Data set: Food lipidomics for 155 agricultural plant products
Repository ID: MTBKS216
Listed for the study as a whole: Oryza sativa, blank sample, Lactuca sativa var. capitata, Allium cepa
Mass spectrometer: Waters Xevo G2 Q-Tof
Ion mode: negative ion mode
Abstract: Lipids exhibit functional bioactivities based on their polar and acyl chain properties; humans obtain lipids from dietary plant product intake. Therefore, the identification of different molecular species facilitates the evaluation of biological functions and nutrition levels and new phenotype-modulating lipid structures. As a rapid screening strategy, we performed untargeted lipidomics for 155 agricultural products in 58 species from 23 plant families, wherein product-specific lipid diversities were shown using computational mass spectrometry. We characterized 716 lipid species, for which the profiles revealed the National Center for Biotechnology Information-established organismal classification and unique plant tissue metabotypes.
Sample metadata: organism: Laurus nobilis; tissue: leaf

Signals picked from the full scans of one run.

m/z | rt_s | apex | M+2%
844.608 | 300 | 8.6e2 | -
969.529 | 300 | 5.7e2 | -
111.007 | 300 | 3.8e2 | -
805.689 | 300 | 2.1e2 | -
699.498 | 301 | 4.5e2 | -
998.526 | 301 | 3.6e2 | -
130.041 | 301 | 2.6e2 | -
107.024 | 301 | 2.3e2 | -
763.599 | 301 | 2.8e2 | -
367.359 | 301 | 2.3e2 | -
191.019 | 301 | 7.1e2 | -
780.614 | 301 | 4.2e2 | -
136.052 | 301 | 2.8e2 | -
846.626 | 301 | 2.3e2 | -
817.586 | 301 | 2.0e2 | -
783.611 | 301 | 4.1e2 | -
698.488 | 301 | 2.8e2 | -
830.667 | 302 | 8.2e2 | -
893.656 | 302 | 4.2e2 | -
990.660 | 302 | 2.8e2 | -
199.806 | 302 | 3.3e2 | -
739.457 | 302 | 2.6e2 | -
182.837 | 302 | 2.4e2 | -
195.814 | 302 | 2.4e2 | -
1008.494 | 302 | 2.4e2 | -
949.577 | 302 | 2.4e2 | -
197.808 | 302 | 5.8e2 | -
971.520 | 302 | 4.9e2 | -
735.473 | 302 | 3.3e2 | -
123.056 | 303 | 4.4e2 | -
734.465 | 303 | 3.6e2 | -
944.514 | 303 | 3.1e2 | -
943.663 | 303 | 3.1e2 | -
771.379 | 303 | 2.0e2 | -
832.607 | 303 | 4.0e2 | -
133.013 | 303 | 2.8e2 | -
767.562 | 303 | 2.6e2 | -
951.514 | 303 | 5.0e2 | -
844.628 | 303 | 6.2e2 | -
819.567 | 304 | 6.2e2 | -
767.408 | 304 | 4.6e2 | -
732.460 | 304 | 3.3e2 | -
782.623 | 304 | 6.8e2 | -
779.599 | 304 | 6.4e2 | -
696.483 | 304 | 5.7e2 | -
926.643 | 304 | 4.7e2 | -
111.007 | 304 | 4.4e2 | -
696.469 | 304 | 6.6e2 | -
1043.699 | 304 | 3.8e2 | -
960.497 | 304 | 2.5e2 | -
998.525 | 304 | 3.1e2 | -
961.503 | 304 | 2.5e2 | -
159.978 | 304 | 2.2e2 | -
116.930 | 304 | 2.2e2 | -
197.810 | 305 | 6.0e2 | -
771.584 | 305 | 2.0e2 | -
797.607 | 305 | 5.8e2 | -
955.526 | 305 | 5.6e2 | -
698.495 | 305 | 4.5e2 | -
754.437 | 305 | 3.2e2 | -
148.052 | 305 | 2.7e2 | -
675.495 | 305 | 2.3e2 | -
503.415 | 305 | 2.3e2 | -
159.971 | 305 | 4.5e2 | -
699.487 | 305 | 3.7e2 | -
767.428 | 305 | 3.6e2 | -
101.934 | 305 | 2.4e2 | -
829.649 | 305 | 7.6e2 | -
699.497 | 305 | 5.0e2 | -
727.413 | 305 | 1.9e2 | -
694.453 | 306 | 4.5e2 | -
485.278 | 306 | 2.2e2 | -
758.470 | 306 | 6.9e2 | -
756.451 | 306 | 5.3e2 | -
805.578 | 306 | 3.8e2 | -
986.521 | 306 | 3.4e2 | -
770.581 | 306 | 6.1e2 | -
972.527 | 306 | 4.6e2 | -
864.616 | 307 | 7.3e2 | -
830.612 | 307 | 4.7e2 | -
829.631 | 307 | 7.4e2 | -
530.430 | 307 | 6.7e2 | -
199.802 | 307 | 2.9e2 | -
626.548 | 307 | 7.9e2 | -
153.863 | 307 | 3.7e2 | -
599.539 | 307 | 5.2e2 | -
691.429 | 307 | 4.2e2 | -
1075.710 | 307 | 2.2e2 | -
804.580 | 308 | 5.6e2 | -
197.809 | 308 | 3.6e2 | -
107.024 | 308 | 3.2e2 | -
137.008 | 308 | 2.5e2 | -
465.438 | 308 | 5.6e2 | -
533.439 | 308 | 4.7e2 | -
749.618 | 308 | 4.2e2 | -
219.847 | 308 | 2.9e2 | -
780.606 | 308 | 2.4e2 | -
951.516 | 308 | 4.2e2 | -
133.017 | 308 | 3.4e2 | -
299.204 | 308 | 7.0e2 | -
